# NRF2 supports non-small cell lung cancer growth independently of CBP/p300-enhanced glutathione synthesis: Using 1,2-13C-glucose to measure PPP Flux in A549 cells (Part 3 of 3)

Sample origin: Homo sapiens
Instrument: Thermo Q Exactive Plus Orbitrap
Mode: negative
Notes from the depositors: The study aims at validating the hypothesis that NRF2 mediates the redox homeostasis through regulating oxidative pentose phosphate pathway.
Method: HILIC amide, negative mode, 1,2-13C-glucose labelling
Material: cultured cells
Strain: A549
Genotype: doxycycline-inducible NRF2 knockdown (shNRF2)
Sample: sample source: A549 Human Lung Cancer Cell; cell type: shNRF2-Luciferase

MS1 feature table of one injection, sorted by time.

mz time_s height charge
101.023 260 6.9e5 -
454.997 260 4.7e5 -
495.009 260 7.4e5 -
577.012 260 6.5e5 -
413.006 260 6.5e5 -
68.781 260 5.4e5 -
622.071 260 4.2e5 -
550.616 260 4.2e5 -
166.995 261 1.3e6 -
145.013 261 7.1e5 -
717.044 261 1.8e6 -
79.450 261 1.4e6 -
331.003 261 9.7e5 -
127.046 261 6.5e5 -
70.450 261 4.5e5 -
179.038 261 4.4e5 -
70.337 261 8.1e5 -
70.338 261 3.0e6 -
61.226 261 1.5e6 -
61.338 261 1.0e6 -
280.979 261 7.1e5 -
370.011 261 6.0e5 -
447.067 261 5.4e5 -
255.233 261 4.4e5 -
528.067 262 3.0e6 1
610.070 262 1.5e6 -
387.273 262 1.3e6 -
259.091 262 1.2e6 -
469.358 262 8.6e5 -
432.048 262 6.2e5 -
692.073 262 6.1e5 -
145.050 262 5.3e5 -
514.051 262 4.8e5 -
167.032 262 4.7e5 -
282.057 262 4.1e6 -
472.038 262 1.0e6 -
703.029 262 7.6e5 -
446.064 262 4.3e6 -
364.061 262 4.1e6 1
186.038 262 1.4e6 -
76.256 262 8.3e5 -
221.004 262 6.4e5 -
551.449 262 4.7e5 -
350.045 262 4.5e5 -
305.005 263 2.2e6 -
305.009 263 1.9e6 -
126.995 263 6.2e5 -
155.031 263 6.0e5 -
305.196 263 1.3e6 -
117.018 263 1.1e6 -
141.027 263 1.6e6 -
141.023 263 2.6e6 -
306.017 263 4.6e5 -
144.024 263 4.3e5 -
387.060 264 6.2e5 -
70.450 264 5.1e5 -
341.109 264 1.0e6 -
96.757 264 8.1e5 -
95.980 264 5.6e5 -
662.063 264 2.7e6 -
580.059 264 3.4e6 1
744.066 264 1.3e6 1
61.338 264 7.8e5 -
197.057 264 6.6e5 -
498.056 265 5.2e6 1
252.047 265 3.2e6 -
567.047 265 1.1e6 -
485.044 265 1.0e6 -
115.003 265 6.2e5 -
238.031 265 2.4e6 -
730.050 265 1.9e6 -
306.019 265 7.2e5 -
468.701 265 6.9e5 -
663.065 265 5.8e5 -
74.023 265 4.6e6 -
166.043 265 5.6e5 -
255.233 265 4.0e5 -
566.044 265 5.0e6 -
648.047 265 3.0e6 1
386.780 265 1.2e6 -
79.450 265 1.1e6 -
197.006 265 7.4e5 -
387.047 266 1.3e6 -
304.851 266 1.3e6 -
305.038 266 1.2e6 -
156.990 266 4.6e5 -
288.008 266 4.3e5 -
550.614 266 4.3e5 -
348.065 266 9.2e5 -
266.062 266 6.9e5 -
222.912 266 6.8e5 -
247.044 266 4.3e5 -
179.055 266 4.2e5 -
798.046 266 1.7e6 -
594.075 266 9.0e5 -
512.072 266 6.0e5 -
102.055 267 1.7e6 -
184.059 267 2.2e6 -
430.068 267 1.2e6 -
469.002 267 7.1e5 -
